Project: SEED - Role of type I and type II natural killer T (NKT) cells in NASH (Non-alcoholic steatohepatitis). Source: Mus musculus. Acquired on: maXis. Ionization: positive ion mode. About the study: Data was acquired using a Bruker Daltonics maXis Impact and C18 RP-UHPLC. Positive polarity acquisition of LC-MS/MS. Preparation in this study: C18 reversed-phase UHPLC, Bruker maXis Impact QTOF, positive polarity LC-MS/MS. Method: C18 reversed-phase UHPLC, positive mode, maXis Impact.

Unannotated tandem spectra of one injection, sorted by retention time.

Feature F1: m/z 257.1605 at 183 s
198.1121 999
116.0724 213
84.0818 208
234.9527 197
199.1140 140
100.0775 115
148.1119 106
197.1333 103
257.1611 93
255.1350 89
70.0659 79
216.9383 77
198.0855 73
161.0754 67
110.0656 66
152.0695 64
198.9260 64
144.0819 62

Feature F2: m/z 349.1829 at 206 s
349.1841 999
311.1021 183
331.1236 171
84.0820 164
329.1126 147
254.0784 144
114.0677 126
193.0753 125
347.1268 124
120.0809 120
283.1091 120
142.9374 116
86.0978 109
347.1624 108
211.0894 107
144.0789 105
168.0764 105
195.0959 102

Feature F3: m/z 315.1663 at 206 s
114.0661 999
166.0602 137
208.0983 111
236.0907 107
156.0776 85
120.0793 70
110.0704 66
156.1027 66
313.2116 64
141.0654 61
267.1376 61
278.1051 57
84.0821 55
167.0672 53
298.1718 49
284.1591 48
164.1057 48
297.0885 46

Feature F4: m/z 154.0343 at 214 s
129.0571 999
128.0499 534
132.0450 370
146.0612 293
130.0618 253
104.0488 145
105.0455 85
133.0483 76
102.0447 71
77.0404 55
144.0456 54
147.0634 49

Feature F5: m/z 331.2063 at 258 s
331.2093 999
267.1005 210
249.0912 119
207.0832 96
110.0733 94
221.0980 94
295.0949 92
159.1171 80
277.0856 79
225.0910 78
107.0485 68
145.1040 63
173.0620 44
175.1108 44
149.0662 44
197.1347 44
312.2561 43
287.1752 42

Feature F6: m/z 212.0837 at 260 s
205.0175 999
107.0495 851
187.0068 657
204.0330 405
148.0753 333
186.0233 322
121.0656 316
149.0602 284
212.0825 229
160.0768 123
131.0493 122
203.0780 117
145.0655 79
202.1234 79
184.9922 72
206.0235 71
105.0460 63
189.0184 62

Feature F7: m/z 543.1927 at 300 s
527.1996 999
429.2332 518
447.2434 399
411.2231 396
355.2646 355
409.1825 289
509.1888 267
427.2084 159
491.1760 147
528.2043 145
445.2236 123
465.2539 119
393.2106 109
541.3081 101
356.2639 100
543.1938 99
525.1749 86
430.2389 85

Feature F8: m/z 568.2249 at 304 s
527.1991 999
447.2418 379
429.2315 373
411.2206 372
545.2097 351
528.2020 261
509.1882 209
393.2101 135
430.2349 96
448.2448 95
529.1988 95
412.2243 93
465.2524 92
491.1785 90
546.2126 89
510.1906 68
355.2627 57

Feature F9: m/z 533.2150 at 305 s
142.9387 999
417.2383 324
533.2151 208
435.2479 124
413.2657 108
415.2444 102
355.2631 79
530.3460 60
418.2399 55
436.2465 41
531.3568 40

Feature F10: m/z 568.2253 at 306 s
527.1981 999
411.2205 472
429.2317 437
447.2417 396
545.2093 385
528.2014 283
509.1887 253
393.2097 141
412.2244 124
430.2350 107
546.2137 106
491.1767 106
448.2449 103
465.2507 93
529.1987 85
510.1912 74
355.2637 57
492.1821 46

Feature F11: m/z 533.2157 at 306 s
142.9384 999
417.2379 315
483.2620 211
533.2158 202
530.3496 176
435.2488 158
413.2662 140
465.2511 125
447.2391 108
415.2395 94
355.2625 79
418.2415 72
531.3530 69
414.2693 46
429.2318 41

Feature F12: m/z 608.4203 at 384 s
357.2793 999
449.2570 347
447.2422 331
358.2822 271
431.2465 181
429.2303 120
467.2685 102
450.2605 93
410.2597 79
448.2464 78
411.2665 75
465.2515 58
432.2513 54
339.2683 46
402.2597 44
359.2840 43

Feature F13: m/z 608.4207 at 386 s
357.2784 999
449.2574 364
447.2418 333
358.2827 256
431.2470 198
450.2596 129
429.2318 117
410.2589 101
467.2683 101
411.2668 77
448.2457 74
402.2621 60
465.2521 54
432.2525 46
410.7604 45
247.1693 41
339.2678 41

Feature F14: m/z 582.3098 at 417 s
559.2949 999
531.3018 913
549.3106 505
513.2900 403
560.2994 332
532.3060 315
550.3154 192
495.2809 187
561.3054 165
541.2815 146
496.2823 111
514.2940 110
533.3015 83
577.3074 57
517.3204 54
551.3165 47
579.2565 46
563.2971 42

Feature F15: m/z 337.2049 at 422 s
337.2043 999
319.1938 318
320.1994 49
335.1895 39

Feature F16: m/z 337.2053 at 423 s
337.2038 999
319.1930 371
320.2001 75
335.1865 67
290.8939 49
107.0875 43

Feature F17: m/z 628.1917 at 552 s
355.0699 999
223.0632 532
299.0623 470
356.0701 335
285.0098 257
371.1002 243
225.0430 212
357.0690 185
281.0527 175
359.0298 158
266.9984 157
429.0884 130
224.0654 118
372.1020 109
297.0813 89
341.0175 88
286.0101 87
360.0285 80

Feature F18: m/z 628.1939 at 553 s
355.0700 999
223.0631 653
285.0095 454
299.0628 423
356.0701 328
371.1012 287
359.0281 239
357.0677 197
225.0428 191
281.0505 161
266.9965 139
224.0634 128
300.0634 123
297.0833 111
429.0850 106
286.0117 101
167.0575 81
301.0586 74

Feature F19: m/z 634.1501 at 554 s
634.1533 999
358.0684 329
225.0606 298
301.0569 259
357.0686 203
359.0634 187
223.0671 171
299.0590 168
356.0708 162
355.0746 161
300.0630 141
287.0062 127
374.0981 125
283.0515 124
224.0658 116
149.0464 111
285.0138 104
631.4147 101

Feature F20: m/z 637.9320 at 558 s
635.1456 999
617.4063 473
203.1277 385
226.9539 382
87.0452 372
636.1554 369
460.8041 340
390.8492 278
588.3856 248

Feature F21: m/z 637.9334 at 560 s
87.0453 999
635.1451 661
203.1286 397
322.8673 387
158.9652 318
226.9497 314
390.8588 298
617.4047 281
617.9273 275

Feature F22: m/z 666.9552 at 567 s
87.0441 999
663.4313 243
158.9634 193

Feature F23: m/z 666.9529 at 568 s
87.0446 999
646.9290 509
646.4176 450
203.1284 341
664.4394 266
470.5161 256

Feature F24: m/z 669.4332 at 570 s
669.4294 999
87.0449 157
646.9307 95
646.4287 84

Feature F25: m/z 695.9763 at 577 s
87.0446 999
675.4536 288
200.1216 219
216.9251 190

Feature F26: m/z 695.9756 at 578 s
87.0446 999
675.4504 778
203.1321 706
145.0887 402
675.9449 300

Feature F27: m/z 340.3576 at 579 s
340.3557 999
88.0764 186

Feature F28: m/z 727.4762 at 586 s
727.4737 999
87.0445 137
725.4941 63
725.1509 62
203.1256 50
704.4737 29

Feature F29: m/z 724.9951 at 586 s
87.0452 999
81.0305 217
203.1269 217
704.4830 212

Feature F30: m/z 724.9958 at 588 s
87.0455 999
203.1282 222
704.9719 159
261.1685 119
704.4768 119
233.1757 116
515.3136 116

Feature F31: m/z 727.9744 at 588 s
727.9755 999
87.0452 256
725.1512 97
724.8114 92
203.1250 79
704.4637 59
725.4733 55
475.2879 48
200.1218 46
725.8215 43

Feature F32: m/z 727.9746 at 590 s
727.9761 999
87.0445 161
725.4849 114
203.1266 83
725.1502 83
724.8177 75
704.4711 69
200.1239 69
726.1547 58
725.8090 54
704.9676 53

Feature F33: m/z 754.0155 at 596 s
87.0437 999
117.0939 358
203.1281 344
233.1778 266
475.2844 241
226.9543 219

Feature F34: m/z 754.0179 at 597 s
87.0442 999
200.1227 661
203.1288 598
81.0316 369
117.0917 352
752.4818 317
261.1720 289

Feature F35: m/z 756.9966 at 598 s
756.9950 999
87.0446 127
203.1263 85
733.4945 58
734.0045 41
734.5025 38

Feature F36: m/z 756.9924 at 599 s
756.9960 999
87.0448 217
733.4855 72
733.9914 65
417.2435 43

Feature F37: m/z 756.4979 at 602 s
756.4940 999
87.0448 122
533.3270 57
157.1221 44
284.8132 44

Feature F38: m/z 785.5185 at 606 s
785.5126 999
87.0452 204
203.1271 41
783.5319 37

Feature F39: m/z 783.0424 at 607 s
87.0437 999
203.1260 303
417.2424 143
261.1687 129
779.5151 122

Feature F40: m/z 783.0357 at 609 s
87.0438 999
203.1259 160
117.0921 139
216.9223 130
145.0886 122
258.1655 121
763.5272 115

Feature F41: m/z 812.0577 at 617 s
87.0444 999
203.1296 654
261.1685 416
791.5439 284
475.2794 240

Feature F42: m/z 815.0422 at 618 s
815.0378 999
87.0455 162
203.1272 68
792.0253 36
229.1392 29
591.3599 26
200.1232 25
158.9629 25

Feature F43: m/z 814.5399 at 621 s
814.5371 999
87.0440 218
200.1211 57
791.5355 35
765.5103 28

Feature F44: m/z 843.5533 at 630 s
843.5558 999
87.0445 117
203.1276 51
200.1226 40
287.6890 28

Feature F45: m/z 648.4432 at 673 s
648.4438 999
226.9505 78
233.1781 75
621.4178 54
447.2920 49
158.9652 42
294.9443 41
90.9768 40
646.4274 40
216.9264 39
448.2966 35

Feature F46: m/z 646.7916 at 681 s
158.9632 999
226.9524 947
87.0441 566
447.2992 441
389.2523 369
90.9769 357
107.9687 357
632.4114 357
371.2449 333
306.8934 317

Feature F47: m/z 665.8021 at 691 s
226.9510 999
158.9628 708
90.9747 132
87.0432 125
651.7704 101
294.9387 96
621.4280 87
322.2067 79
417.2453 77
467.3101 71
505.3359 71
663.4355 71
409.2686 67
646.4354 66

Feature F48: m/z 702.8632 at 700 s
226.9515 999
158.9633 267
362.9171 138
699.4645 109
430.9195 95
90.9779 81
294.9431 75
162.9977 72
298.9727 71
265.9641 54

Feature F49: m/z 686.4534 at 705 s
686.4537 999
226.9518 129
158.9638 96
87.0426 95
683.4642 74
216.9227 69
243.9433 50
162.9975 49

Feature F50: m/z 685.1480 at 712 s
226.9528 999
467.3069 328
563.3754 306
117.0913 301
158.9639 301
447.2859 264
90.9782 251
467.8181 235
243.9421 218
679.4481 218
438.2908 194
87.0463 189
389.2542 176
438.7866 167

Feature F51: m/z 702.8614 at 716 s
226.9504 999
158.9647 326
294.9388 75
362.9229 73
90.9772 63
699.4526 56
227.9559 50
162.9982 48
298.9682 43

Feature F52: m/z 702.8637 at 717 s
226.9502 999
158.9639 316
90.9770 130
362.9257 117
294.9427 98
162.9972 72
87.0443 70
430.9179 66
265.9595 54
669.9250 46
227.9565 46
700.4573 41
129.9870 41

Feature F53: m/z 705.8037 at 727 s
226.9506 999
705.8037 924
158.9635 285
362.9284 124
87.0456 121
686.8094 105
200.9520 88
690.1425 83
216.9209 80
227.9516 76
90.9739 72
162.9967 71
265.9625 65
687.1301 64
261.1663 55
687.4636 55
